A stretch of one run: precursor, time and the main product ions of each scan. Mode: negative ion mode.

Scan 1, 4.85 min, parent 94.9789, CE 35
above 40% of base peak: 76.9684	94.9789

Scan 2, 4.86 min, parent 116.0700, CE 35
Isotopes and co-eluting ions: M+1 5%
above 40% of base peak: 59.9837	74.0231
10-40%: 60.9915	72.0439	73.0280	86.0231	116.0700
below 10%: 59.0122	71.0122	72.9681	98.0230

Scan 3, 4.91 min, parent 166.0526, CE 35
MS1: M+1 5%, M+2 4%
above 40% of base peak: 166.0526
10-40%: 79.9557
below 10%: 68.9941	80.9635

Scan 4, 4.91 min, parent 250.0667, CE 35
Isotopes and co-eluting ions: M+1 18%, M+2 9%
above 40% of base peak: 61.9868
10-40%: 125.0703	127.0494	145.0600	187.0707
below 10%: 58.0282	143.0808	166.0524	169.0600

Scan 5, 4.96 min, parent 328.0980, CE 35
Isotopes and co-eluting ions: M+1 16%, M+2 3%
above 40% of base peak: 61.9868
10-40%: 205.0817
below 10%: 217.0815	235.0925

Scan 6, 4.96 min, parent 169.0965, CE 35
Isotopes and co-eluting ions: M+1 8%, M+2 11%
above 40% of base peak: 169.0965
10-40%: 125.0953
below 10%: 71.0121	99.0435	106.0278	127.0495	130.0855	142.1223

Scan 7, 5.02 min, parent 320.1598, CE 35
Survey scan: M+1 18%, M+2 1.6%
above 40% of base peak: 203.0810
10-40%: 116.0489	159.0911
below 10%: 72.0074	74.0231	142.0643	146.0439	186.0550

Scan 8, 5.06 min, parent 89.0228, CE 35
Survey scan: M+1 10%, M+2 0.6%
above 40% of base peak: 89.0227
below 10%: 71.0121	87.0071

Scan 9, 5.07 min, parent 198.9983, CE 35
above 40% of base peak: 62.9625	128.9951
10-40%: 58.9923	68.9941	80.9730	146.9858	155.1059

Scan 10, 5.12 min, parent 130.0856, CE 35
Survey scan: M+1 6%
above 40% of base peak: 130.0855
below 10%: 69.9978

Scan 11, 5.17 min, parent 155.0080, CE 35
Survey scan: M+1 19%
above 40% of base peak: 111.0183
below 10%: 109.0389	112.0217

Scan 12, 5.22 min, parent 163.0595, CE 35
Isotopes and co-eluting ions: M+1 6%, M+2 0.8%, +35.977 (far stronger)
above 40% of base peak: 101.0227	163.0595
10-40%: 71.0122	73.0279	83.0122	85.0279	113.0227	131.0333
below 10%: 57.0329	59.0122	89.0227	97.0276	99.0069	102.0258	125.0227	147.0435

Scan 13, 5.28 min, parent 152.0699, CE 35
above 40% of base peak: 79.9557	106.9791	122.0356
10-40%: 80.9638	88.0386	96.9579

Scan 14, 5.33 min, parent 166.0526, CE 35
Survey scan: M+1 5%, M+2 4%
above 40% of base peak: 166.0525
10-40%: 79.9556
below 10%: 68.9941	80.9635

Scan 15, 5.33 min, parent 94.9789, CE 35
above 40% of base peak: 76.9683	94.9788

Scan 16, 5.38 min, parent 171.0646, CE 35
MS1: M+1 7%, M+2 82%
above 40% of base peak: 154.9457	155.0444
10-40%: 58.0283	70.0281	87.0549	96.0072	111.0547	112.9863	114.0179	127.0495	131.0441	155.9455
below 10%: 71.0122	86.0596	101.0703	113.0344	129.0906	130.0490

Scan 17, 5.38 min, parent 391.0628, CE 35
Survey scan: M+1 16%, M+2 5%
above 40% of base peak: 199.0360
10-40%: 62.9625
below 10%: 80.9729	129.0175

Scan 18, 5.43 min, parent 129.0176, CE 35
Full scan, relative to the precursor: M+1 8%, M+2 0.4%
above 40% of base peak: 57.0330	58.9923	67.0173
10-40%: 68.9941	85.0279
below 10%: 55.0173	71.0124	73.0277	83.0122	86.0314	99.0069	129.0174

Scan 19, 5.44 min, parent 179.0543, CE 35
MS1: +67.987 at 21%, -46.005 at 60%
above 40% of base peak: 75.0072	78.9842	179.0539
10-40%: 60.9915	78.9406	80.9637	88.0748	89.0226	161.0441

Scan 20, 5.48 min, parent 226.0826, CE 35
above 40% of base peak: 61.9868
10-40%: 77.0140	88.0381	96.9586
below 10%: 62.9627	76.0103	110.0595	112.9865	131.0677

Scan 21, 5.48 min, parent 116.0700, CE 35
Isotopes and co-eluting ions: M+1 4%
above 40% of base peak: 116.0700
below 10%: 60.9915	72.9678	73.0276	74.0232

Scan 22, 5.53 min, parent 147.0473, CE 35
above 40% of base peak: 59.0124	71.0122	75.0071	85.0278	87.0072	129.0174
10-40%: 57.0330	67.0174	70.0282	72.9916	89.0226	94.9791	99.0072	120.0653	130.0207	144.9561
below 10%: 74.0228	83.0122

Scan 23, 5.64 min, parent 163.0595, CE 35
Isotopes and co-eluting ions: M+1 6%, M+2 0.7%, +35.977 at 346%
above 40% of base peak: 101.0227	163.0594
10-40%: 59.0123	71.0122	83.0121	85.0279	113.0227
below 10%: 57.0329	73.0279	89.0227	97.0278	99.0071	125.0223	131.0334

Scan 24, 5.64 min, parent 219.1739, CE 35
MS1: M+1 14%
above 40% of base peak: 219.1740
below 10%: 98.0230	99.0072	120.0646	144.0435	154.0493	202.0712

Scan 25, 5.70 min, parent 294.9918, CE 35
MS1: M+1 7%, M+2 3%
above 40% of base peak: 111.0070	120.9753	138.9857	155.0140	188.9845	232.9914
10-40%: 83.0122	129.0175	144.9944
below 10%: 85.0277	111.0371	155.9566	160.9896	170.9908	189.0010	214.9815	222.1550	235.8452

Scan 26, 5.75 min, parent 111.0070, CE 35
above 40% of base peak: 68.9942
10-40%: 51.6248	66.0334	67.1038	91.0602
below 10%: 58.4440	65.6542	80.1628

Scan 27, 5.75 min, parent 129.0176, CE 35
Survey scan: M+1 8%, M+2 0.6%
above 40% of base peak: 88.0387
10-40%: 70.0282	102.0179
below 10%: 56.9336	57.0330	59.0123	59.0397	67.0172	68.0207	69.0241	71.0120	72.0074	80.0162	83.0484	84.0076	85.0639	87.0433	89.0423

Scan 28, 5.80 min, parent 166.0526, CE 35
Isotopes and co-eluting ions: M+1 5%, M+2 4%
above 40% of base peak: 166.0526
10-40%: 79.9557
below 10%: 68.9941	80.9635

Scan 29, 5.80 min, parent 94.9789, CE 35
above 40% of base peak: 76.9684	94.9789

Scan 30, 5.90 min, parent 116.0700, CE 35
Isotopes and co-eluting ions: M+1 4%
above 40% of base peak: 116.0699
below 10%: 60.9916	72.9683	73.0278	87.8821

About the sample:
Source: Mus musculus
MS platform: Thermo Q Exactive Orbitrap
Preparation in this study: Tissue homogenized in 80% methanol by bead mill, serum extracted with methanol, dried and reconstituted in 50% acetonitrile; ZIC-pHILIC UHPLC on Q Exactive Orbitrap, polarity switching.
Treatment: 13C-glucose infusion of dam for 3 hours
Health: diabetic pregnancy (hyperglycemic)
Genotype: Akita diabetic dam
Material: maternal serum
Time: embryonic day 12
Title: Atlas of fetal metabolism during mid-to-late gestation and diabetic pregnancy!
